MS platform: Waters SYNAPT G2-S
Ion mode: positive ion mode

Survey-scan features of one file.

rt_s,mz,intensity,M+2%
1287,492.284,4.2e2,-
1287,124.026,3.2e2,-
1287,286.340,3.7e2,-
1287,334.341,3.4e2,-
1287,950.314,3.1e2,-
1287,320.299,3.0e2,-
1287,351.906,3.0e2,-
1287,352.241,3.8e2,-
1287,369.247,2.9e2,-
1287,129.104,4.6e2,-
1287,916.227,2.6e2,-
1287,560.336,3.5e2,-
1288,896.244,4.8e2,-
1288,413.269,4.3e2,-
1288,938.199,3.2e2,-
1288,308.711,2.7e2,-
1288,1032.363,3.2e2,-
1288,199.182,3.0e2,-
1288,447.276,3.0e2,-
1290,866.198,2.7e2,-
1291,351.907,3.7e2,-
1291,503.305,3.4e2,-
1291,279.095,3.9e2,-
1291,192.161,2.8e2,-
1291,617.335,2.6e2,-
1291,171.116,4.3e2,-
1291,466.595,4.3e2,-
1291,505.323,2.7e2,-
1291,292.141,2.6e2,-
1292,337.361,4.0e2,-
1292,325.364,3.7e2,-
1292,570.463,3.2e2,-
1292,806.554,4.8e2,-
1292,413.273,3.8e2,-
1292,505.331,2.9e2,-
1292,360.365,4.2e2,-
1293,342.724,3.6e2,-
1293,368.429,3.1e2,-
1293,617.340,2.6e2,-
1294,308.711,4.2e2,-
1294,320.298,3.0e2,-
1294,211.114,3.5e2,-
1295,209.202,4.1e2,-
1295,600.472,4.7e2,-
1295,658.517,2.6e2,-
1295,330.339,2.5e2,-
1295,577.330,2.5e2,-
1295,488.347,3.2e2,-
1295,325.220,2.9e2,-
1296,289.157,5.0e2,-
1296,369.247,4.2e2,-
1296,492.281,3.0e2,-
1296,314.883,3.4e2,-
1296,917.215,5.1e2,-
1296,761.533,4.9e2,-
1296,654.412,4.2e2,-
1297,209.203,4.4e2,-
1297,325.216,4.1e2,-
1297,421.240,3.3e2,-
1297,279.096,3.2e2,-
1297,482.409,2.9e2,-
1297,1054.359,3.1e2,-
1297,727.432,2.8e2,-
1297,335.346,2.8e2,-
1298,505.272,3.8e2,-
1298,556.444,3.6e2,-
1298,325.221,2.8e2,-
1298,504.333,4.0e2,-
1298,526.435,3.6e2,-
1298,653.417,3.5e2,-
1298,866.201,2.9e2,-
1298,551.294,2.7e2,-
1298,99.980,2.5e2,-
1298,556.447,3.4e2,-
1298,142.037,2.7e2,-
1298,512.416,2.7e2,-
1298,327.378,2.5e2,-
1298,916.200,4.1e2,-
1299,461.284,2.5e2,-
1299,240.233,4.3e2,-
1299,653.408,3.8e2,-
1299,933.181,3.7e2,-
1300,954.162,3.4e2,-
1300,305.896,2.9e2,-
1300,918.224,2.5e2,-
1300,468.395,2.6e2,-
1300,617.337,3.8e2,-
1300,304.304,3.4e2,-
1300,386.753,3.1e2,-
1300,633.355,2.7e2,-
1301,198.162,3.1e2,-
1301,975.394,3.2e2,-
1301,503.284,2.6e2,-
1301,950.311,2.8e2,-
1301,289.155,3.1e2,-
1301,334.342,2.7e2,-
1301,463.314,2.7e2,-
1301,974.398,3.8e2,-
1301,917.205,3.6e2,-
1302,762.528,3.7e2,-
1302,806.549,3.2e2,-
1302,337.791,2.5e2,-
1302,139.124,4.4e2,-
1302,504.324,4.2e2,-
1302,292.143,2.9e2,-
1302,334.337,2.8e2,-
1302,338.968,4.0e2,-
1302,760.535,3.7e2,-
1302,954.159,3.3e2,-
1302,951.290,2.6e2,-
1302,605.404,2.5e2,-
1302,308.710,2.8e2,-
1306,513.315,4.4e2,-
1306,556.450,3.4e2,-
1306,295.229,2.9e2,-
1306,762.516,2.6e2,-
1306,751.244,3.3e2,-
1306,461.279,4.3e2,-
1306,974.389,4.3e2,-
1306,503.295,3.0e2,-
1306,352.242,3.0e2,-
1306,505.326,2.7e2,-
1306,482.409,3.5e2,-
1307,560.340,4.9e2,-
1307,325.219,4.6e2,-
1307,644.500,3.2e2,-
1307,560.332,3.6e2,-
1307,447.276,3.3e2,-
1307,291.224,2.7e2,-
1307,446.277,4.4e2,-
1307,331.717,3.6e2,-
1307,526.440,3.5e2,-
1307,918.218,3.7e2,-
1307,503.434,2.7e2,-
1307,544.323,3.1e2,-
1307,449.259,2.9e2,-
1308,327.082,4.0e2,-
1308,617.342,3.8e2,-
1308,561.403,3.7e2,-
1308,304.301,3.4e2,-
1308,388.184,3.1e2,-
1308,463.314,2.6e2,-
1308,513.310,2.8e2,-
1308,581.342,2.6e2,-
1308,951.300,3.9e2,-
1308,954.167,3.4e2,-
1308,512.421,3.2e2,-
1308,728.432,3.1e2,-
1308,320.243,3.1e2,-
1309,139.126,3.1e2,-
1309,199.183,3.1e2,-
1309,161.062,3.9e2,-
1309,485.313,3.3e2,-
1309,504.322,2.6e2,-
1309,503.282,2.9e2,-
1309,171.151,3.6e2,-
1309,543.323,3.6e2,-
1309,402.361,3.0e2,-
1309,952.300,2.8e2,-
1310,167.157,2.8e2,-
1310,1031.346,2.6e2,-
1310,1032.357,3.7e2,-
1310,570.463,3.4e2,-
1310,938.204,3.4e2,-
1310,482.410,3.3e2,-
1310,526.434,3.0e2,-
1310,447.275,2.6e2,-
1310,477.268,2.8e2,-
1310,761.513,2.9e2,-
1310,577.321,2.6e2,-
1311,337.290,4.2e2,-
1311,559.324,2.7e2,-
1311,477.262,3.3e2,-
1311,838.168,2.6e2,-
1311,653.408,4.7e2,-
1311,421.240,3.3e2,-
1311,104.994,3.3e2,-
1311,334.341,3.2e2,-
1311,386.751,3.0e2,-
1311,320.298,4.7e2,-
1311,270.246,2.7e2,-
1311,540.452,3.0e2,-
1312,938.191,4.1e2,-
1312,505.329,3.5e2,-
1312,331.717,3.4e2,-
1312,286.347,2.7e2,-
1312,763.526,2.7e2,-
1312,325.214,4.5e2,-
1312,335.346,3.9e2,-
1313,918.228,3.2e2,-
1313,1032.369,3.3e2,-
1313,308.712,3.1e2,-
1313,292.141,3.1e2,-
1313,806.557,3.0e2,-
1314,560.335,4.5e2,-
1314,477.271,3.4e2,-
1314,320.242,4.5e2,-
1314,1004.339,3.2e2,-
1314,951.307,3.2e2,-
1314,917.231,3.6e2,-
1314,477.266,3.0e2,-
1315,806.549,3.5e2,-
1315,954.152,3.2e2,-
1315,330.257,2.8e2,-
1315,505.274,4.4e2,-
1315,171.116,4.0e2,-
1315,1052.339,2.9e2,-
1315,488.357,2.7e2,-
1315,852.185,2.6e2,-
1316,447.273,2.9e2,-
1316,421.242,2.7e2,-
1316,325.365,2.8e2,-
1316,161.061,4.1e2,-
1316,337.289,3.3e2,-
1316,389.292,2.9e2,-
1316,402.362,2.7e2,-
1316,342.725,2.6e2,-
1316,561.401,2.8e2,-
1317,954.164,4.2e2,-
1317,1031.378,4.8e2,-
1317,653.415,4.0e2,-
1317,309.327,2.7e2,-
1317,503.305,3.6e2,-
1317,351.906,4.4e2,-
1317,617.337,4.6e2,-
1317,806.553,3.6e2,-
1317,544.319,2.5e2,-
1320,388.183,3.4e2,-
1320,505.324,2.9e2,-
1320,387.256,2.6e2,-
1320,171.151,4.6e2,-
1320,1004.342,4.0e2,-
1320,653.408,4.7e2,-
1320,605.407,4.4e2,-
1320,447.276,3.6e2,-
1321,762.533,3.1e2,-
1321,343.225,2.8e2,-
1321,139.125,4.5e2,-
1321,386.751,3.6e2,-
1321,933.173,3.3e2,-
1321,320.296,2.6e2,-
1321,506.278,3.0e2,-
1321,327.376,2.7e2,-
1321,560.342,2.6e2,-
1322,514.299,4.7e2,-
1322,560.330,4.6e2,-
1322,1032.370,3.5e2,-
1322,505.278,3.0e2,-
1322,292.145,2.7e2,-
1322,577.338,4.0e2,-
1322,337.789,2.9e2,-
1322,125.109,2.6e2,-
1322,477.268,4.1e2,-
1323,1052.338,2.5e2,-
1323,543.319,4.2e2,-
1323,368.428,3.1e2,-
1323,807.549,3.1e2,-
1323,402.358,2.8e2,-
1323,387.253,2.7e2,-
1324,124.027,3.1e2,-
1324,331.719,3.1e2,-
1324,485.315,2.7e2,-
1324,488.349,3.1e2,-
1324,727.428,2.8e2,-
1324,286.344,5.1e2,-
1324,320.243,3.7e2,-
1324,560.338,3.3e2,-
1324,304.303,3.0e2,-
1324,292.141,3.0e2,-
1325,617.344,4.2e2,-
1325,325.219,3.9e2,-
1325,559.323,3.7e2,-
1325,938.198,3.6e2,-
1325,290.893,3.4e2,-
1325,951.289,3.3e2,-
1325,1004.344,2.6e2,-
1325,175.627,2.6e2,-
1325,342.722,3.9e2,-
1325,330.257,3.6e2,-
1326,917.210,4.4e2,-
1326,337.359,3.6e2,-
1326,447.278,3.3e2,-
1326,492.290,2.9e2,-
1326,161.062,4.9e2,-
1326,301.287,4.0e2,-
1326,314.885,3.4e2,-
1326,1054.356,2.7e2,-
1326,335.345,3.9e2,-
1326,337.289,3.9e2,-
1326,951.305,3.6e2,-
1326,526.435,3.9e2,-
1326,338.973,3.3e2,-
1326,897.241,3.1e2,-
1327,461.278,4.9e2,-
1327,600.472,2.6e2,-
1327,517.287,3.4e2,-
1327,171.150,3.1e2,-
1327,327.375,3.1e2,-
1327,804.614,3.1e2,-
1327,199.182,2.9e2,-
1327,644.500,2.7e2,-
1327,182.192,2.9e2,-
1328,570.461,2.9e2,-
1328,300.347,2.7e2,-
1328,933.179,4.7e2,-
1328,314.881,3.9e2,-
1328,828.568,2.7e2,-
1328,492.285,3.9e2,-
1328,806.548,3.7e2,-
1328,513.316,3.6e2,-
1328,517.375,3.2e2,-
1328,331.718,3.2e2,-
1328,1031.384,3.0e2,-
1328,462.280,2.9e2,-
1328,558.326,4.0e2,-
1328,369.247,2.8e2,-
1328,658.516,2.8e2,-
1329,447.278,2.9e2,-
1329,581.346,2.5e2,-
1329,938.199,3.1e2,-
1329,505.325,3.0e2,-
1330,599.424,3.3e2,-
1330,504.433,3.1e2,-
1330,327.375,2.6e2,-
1330,290.892,2.8e2,-
1330,605.407,3.3e2,-
1330,314.886,2.6e2,-
1331,1052.344,4.5e2,-
1331,352.242,3.8e2,-
1331,517.376,4.0e2,-
1331,514.301,3.5e2,-
1331,1054.372,3.5e2,-
1331,763.528,2.7e2,-
1331,171.152,3.8e2,-
1331,760.530,2.8e2,-
1331,614.492,2.8e2,-
1331,342.723,2.7e2,-
1331,192.162,2.6e2,-
1331,488.344,2.5e2,-
1332,762.531,3.4e2,-
1332,330.256,3.4e2,-
1332,727.431,3.3e2,-
1332,658.511,3.3e2,-
1332,301.290,3.0e2,-
1332,618.337,2.9e2,-
1332,304.302,2.8e2,-
1332,503.291,3.1e2,-
1332,611.358,2.9e2,-
1332,368.429,2.9e2,-
1334,308.711,3.1e2,-
1334,806.552,4.9e2,-
1334,950.308,4.0e2,-
1334,1052.331,2.7e2,-
1334,614.486,2.7e2,-
1335,421.235,2.9e2,-
1335,560.336,4.3e2,-
1336,760.536,3.8e2,-
1336,505.275,3.8e2,-
1336,504.321,3.5e2,-
1336,448.263,3.5e2,-
1336,314.884,2.9e2,-
1336,161.061,2.6e2,-
1336,611.352,2.5e2,-
1337,1032.371,4.9e2,-
1337,327.374,2.7e2,-
1337,951.308,2.7e2,-
1337,335.283,3.3e2,-
1337,342.725,3.2e2,-
1337,515.303,3.0e2,-
1337,327.238,2.9e2,-
1338,761.535,4.0e2,-
1338,337.362,4.8e2,-
1338,762.521,4.4e2,-
1338,327.917,3.7e2,-
1338,361.371,3.4e2,-
1338,492.285,4.4e2,-
1338,335.346,3.0e2,-
1338,538.366,2.6e2,-
1339,305.895,2.8e2,-
1339,503.302,4.0e2,-
1339,570.460,3.7e2,-
1339,360.368,3.4e2,-
1339,505.269,3.2e2,-
1339,543.314,3.9e2,-
1340,463.313,4.6e2,-
1340,617.344,3.4e2,-
1340,526.437,2.7e2,-
1340,543.320,5.1e2,-
1340,461.278,4.4e2,-
1340,301.288,4.1e2,-
1340,488.345,2.5e2,-
1340,716.559,4.2e2,-
1340,485.317,3.7e2,-
1340,633.356,2.6e2,-
1341,951.293,3.5e2,-
1341,760.584,3.3e2,-
1341,440.359,3.1e2,-
1341,852.185,2.9e2,-
1341,447.277,3.6e2,-
1341,628.505,3.8e2,-
